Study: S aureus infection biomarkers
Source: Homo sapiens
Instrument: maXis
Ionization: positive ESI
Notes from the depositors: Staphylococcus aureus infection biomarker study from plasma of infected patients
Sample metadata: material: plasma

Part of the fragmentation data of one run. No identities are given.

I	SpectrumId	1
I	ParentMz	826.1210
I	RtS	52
Product m/z;rel_int
146.0597;35
188.0697;426
189.0723;50
203.0508;20
205.0967;123
540.0146;28
622.0291;999
623.0352;150
644.0110;24

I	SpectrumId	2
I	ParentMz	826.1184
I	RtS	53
Product m/z;rel_int
146.0597;46
188.0697;473
189.0729;70
205.0960;101
540.0059;38
622.0298;999
623.0336;134
644.0145;23

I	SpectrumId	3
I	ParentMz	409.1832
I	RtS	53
Product m/z;rel_int
118.0632;52
144.0805;145
146.0581;343
149.0134;27
159.0853;57
170.0642;55
171.0622;25
188.0694;999
189.0735;33
205.0930;87
252.0202;33
261.0602;26
270.0291;35
339.2242;30

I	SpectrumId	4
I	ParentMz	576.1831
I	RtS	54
Product m/z;rel_int
121.0269;261
146.0612;163
178.0482;52
188.0694;999
189.0737;54
196.0603;491
205.0925;71

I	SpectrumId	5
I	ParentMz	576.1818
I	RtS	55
Product m/z;rel_int
121.0271;488
122.0317;60
144.0766;57
146.0613;100
188.0681;999
189.0679;64
196.0618;557
205.0986;76
279.0729;48

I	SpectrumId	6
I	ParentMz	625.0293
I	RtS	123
Product m/z;rel_int
289.9430;21
331.9540;21
393.9706;34
413.9759;27
415.9692;26
455.9861;29
475.9924;32
477.9893;64
540.0063;161
541.0092;41
558.0149;54
622.0283;999
623.0305;316

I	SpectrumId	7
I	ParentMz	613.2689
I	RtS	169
Product m/z;rel_int
437.2350;999
438.2387;182
439.2415;39
613.2682;121

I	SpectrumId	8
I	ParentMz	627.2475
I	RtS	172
Product m/z;rel_int
129.1016;32
144.0663;44
197.0460;55
226.1497;44
393.2084;83
394.2194;25
451.1343;49
451.2148;999
452.1324;53
452.2179;264
453.2175;56
542.0163;36
624.0313;121
627.2464;101

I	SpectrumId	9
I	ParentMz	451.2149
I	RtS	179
Product m/z;rel_int
297.1006;28
393.2067;336
394.2041;112
451.2091;999

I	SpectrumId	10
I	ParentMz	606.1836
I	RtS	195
Product m/z;rel_int
110.0726;49
155.0812;76
165.0179;460
183.0253;135
191.0296;81
274.9839;53
297.1078;53
315.0854;999
316.0979;264
317.0882;51
413.1825;63

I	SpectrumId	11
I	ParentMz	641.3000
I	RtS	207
Product m/z;rel_int
97.0257;23
129.1018;30
213.0804;23
293.0696;23
525.2748;28
583.2975;137
584.3030;30
602.0146;35
641.3015;999

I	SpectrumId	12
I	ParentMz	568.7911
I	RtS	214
Product m/z;rel_int
110.0707;428
127.0849;260
155.0796;362
185.0920;237
209.1001;223
213.0857;631
227.1131;438
244.1419;281
263.1382;999
310.1384;317
355.1706;214
372.1985;232
421.1813;211
542.3087;698
